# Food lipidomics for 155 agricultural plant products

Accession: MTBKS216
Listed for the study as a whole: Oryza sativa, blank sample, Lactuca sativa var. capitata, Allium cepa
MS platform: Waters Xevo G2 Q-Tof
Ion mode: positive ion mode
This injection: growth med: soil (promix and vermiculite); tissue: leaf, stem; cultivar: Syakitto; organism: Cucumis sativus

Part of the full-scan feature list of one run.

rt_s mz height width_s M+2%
753 714.504 5.2e2 5 -
753 206.151 4.7e2 2 -
753 156.136 4.2e2 3 -
753 128.108 1.0e3 6 -
753 199.169 4.7e2 1 -
753 279.158 3.8e2 10 -
754 188.955 1.1e3 4 -
754 695.453 4.2e2 4 -
754 207.159 3.4e2 2 -
754 147.931 1.2e3 16 -
754 450.344 4.8e2 2 -
754 871.577 6.0e2 1 -
755 713.480 3.6e2 2 -
755 537.439 3.5e2 2 -
755 391.282 1.4e3 5 -
755 693.434 4.6e2 2 -
755 689.505 4.4e2 2 -
755 129.103 5.8e2 3 -
756 717.448 4.7e2 2 -
756 301.211 3.8e2 2 -
756 125.107 6.8e2 12 -
756 690.515 6.3e2 2 -
757 391.288 1.4e3 3 -
757 167.037 3.7e2 3 -
757 710.473 7.2e2 5 -
757 713.509 4.3e2 2 -
757 301.214 4.1e2 3 -
758 114.093 8.3e2 2 -
758 149.024 8.2e2 6 -
758 156.139 5.9e2 1 -
758 714.515 4.3e2 4 -
758 129.100 4.2e2 3 -
758 392.286 5.4e2 4 -
758 714.499 4.2e2 2 -
759 128.106 1.0e3 5 -
759 167.035 4.1e2 2 -
760 149.021 5.6e2 2 -
760 142.125 4.5e2 4 -
760 199.170 3.8e2 6 -
760 695.455 5.6e2 10 -
760 710.462 5.9e2 4 -
760 717.437 4.0e2 2 -
760 207.153 4.3e2 2 -
761 129.105 4.8e2 4 -
761 170.124 6.5e2 1 -
761 139.122 5.7e2 3 -
761 689.493 6.5e2 3 -
761 691.527 4.1e2 2 -
761 694.461 3.8e2 2 -
762 301.218 4.1e2 2 -
762 690.503 1.0e3 7 -
762 170.135 6.4e2 2 -
762 125.107 5.7e2 3 -
762 151.127 5.0e2 2 -
762 111.091 8.6e2 7 -
762 716.524 3.5e2 4 -
763 183.150 7.6e2 5 -
763 149.022 4.7e2 6 -
764 114.093 6.0e2 1 -
764 573.478 3.8e2 4 -
764 710.478 8.3e2 3 -
764 693.448 6.7e2 4 -
764 691.506 5.0e2 3 -
765 147.927 7.1e2 2 -
765 128.103 7.0e2 2 -
765 151.122 5.5e2 4 -
765 673.476 3.7e2 3 -
765 688.463 3.6e2 2 -
765 171.149 4.7e2 1 -
765 139.122 4.1e2 5 -
765 118.089 3.8e2 4 -
765 170.129 1.3e3 4 -
765 712.486 1.1e3 10 -
765 391.283 8.6e2 4 -
766 198.160 3.8e2 2 -
766 573.492 3.5e2 3 -
766 690.499 1.2e3 2 -
766 190.958 9.5e2 21 -
766 125.108 4.2e2 10 -
767 713.493 5.4e2 9 -
767 207.152 4.3e2 2 -
767 717.453 3.8e2 4 -
767 156.141 3.9e2 2 -
767 129.101 5.3e2 2 -
768 128.108 7.2e2 9 -
768 391.276 4.6e2 1 -
768 716.512 3.8e2 2 -
768 710.471 1.1e3 9 -
768 696.454 3.5e2 1 -
768 690.505 1.1e3 3 -
768 171.149 8.1e2 2 -
769 188.957 1.2e3 3 -
769 714.509 8.6e2 6 -
769 128.106 8.6e2 2 -
769 391.281 7.1e2 5 -
769 207.157 3.7e2 4 -
770 693.436 4.2e2 1 -
770 171.147 6.6e2 3 -
770 671.459 6.1e2 8 -
771 170.127 1.1e3 3 -
771 188.960 9.1e2 1 -
771 114.090 4.9e2 4 -
771 689.508 4.6e2 4 -
772 711.480 5.5e2 4 -
773 690.504 1.3e3 4 -
773 137.109 4.5e2 2 -
773 756.557 5.3e2 2 -
773 712.493 1.0e3 4 -
773 793.566 4.5e2 2 -
774 171.153 5.1e2 5 -
774 170.131 9.8e2 5 -
774 714.514 6.4e2 2 -
774 142.123 3.7e2 4 -
774 128.104 6.8e2 2 -
774 149.936 6.6e2 3 -
774 792.548 8.7e2 2 -
775 149.932 1.1e3 16 -
775 713.505 4.1e2 2 -
776 188.965 7.6e2 2 -
777 190.958 1.0e3 9 -
777 689.485 6.5e2 5 -
777 139.119 4.2e2 1 -
777 129.106 4.2e2 2 -
778 690.507 6.9e2 2 -
778 778.532 4.2e2 6 -
778 711.470 5.1e2 2 -
778 114.091 5.1e2 3 -
778 714.515 4.3e2 2 -
778 171.149 8.5e2 3 -
778 799.517 4.2e2 2 -
779 780.545 6.3e2 1 -
779 690.512 6.4e2 2 -
779 792.580 5.1e2 1 -
780 155.120 4.1e2 4 -
780 147.931 1.5e3 2 -
780 188.960 7.3e2 7 -
780 171.154 4.8e2 4 -
780 798.513 4.1e2 2 -
781 169.135 6.6e2 3 -
781 712.497 4.4e2 3 -
781 797.523 5.3e2 3 -
781 128.107 5.1e2 3 -
782 170.130 8.0e2 5 -
782 756.545 5.3e2 3 -
782 200.060 3.8e2 8 -
782 129.100 6.3e2 1 -
782 794.566 3.4e2 2 -
783 149.932 1.0e3 5 -
783 689.513 5.5e2 2 -
784 149.934 9.2e2 3 -
784 147.935 9.0e2 1 -
784 688.492 7.3e2 2 -
784 111.092 4.8e2 1 -
784 128.109 4.1e2 6 -
785 169.133 8.1e2 3 -
786 792.560 1.8e3 2 -
786 778.537 1.1e3 3 -
786 954.615 6.1e2 1 -
786 710.459 3.9e2 2 -
786 111.088 5.8e2 1 -
787 207.159 3.5e2 6 -
787 196.999 3.4e2 2 -
787 169.130 3.7e2 3 -
788 688.490 5.8e2 2 -
788 147.933 8.1e2 5 -
788 171.150 7.7e2 5 -
789 170.131 6.2e2 6 -
789 217.109 4.9e2 2 -
789 139.045 3.7e2 2 -
789 689.485 3.5e2 2 -
790 147.930 7.2e2 2 -
790 146.983 6.8e2 3 -
790 169.137 5.2e2 2 -
793 181.129 3.9e2 3 -
794 197.003 5.3e2 2 -
794 129.104 3.7e2 5 -
795 188.959 8.7e2 8 -
795 190.957 6.4e2 2 -
796 147.934 8.8e2 1 -
796 146.980 9.8e2 2 -
796 171.150 7.9e2 3 -
796 113.073 5.5e2 1 -
797 207.163 4.6e2 1 -
798 147.932 7.0e2 2 -
798 103.958 4.5e2 1 -
799 128.108 4.1e2 2 -
800 188.957 7.9e2 4 -
800 190.958 6.6e2 6 -
800 688.483 4.4e2 3 -
800 171.150 7.4e2 4 -
800 170.136 4.5e2 2 -
802 118.085 6.2e2 1 -
803 170.130 6.8e2 13 -
803 169.133 6.4e2 2 -
803 690.493 5.3e2 1 -
803 688.493 3.7e2 2 -
804 147.932 7.5e2 7 -
805 171.151 5.9e2 2 -
805 103.955 3.6e2 3 -
806 169.136 5.0e2 2 -
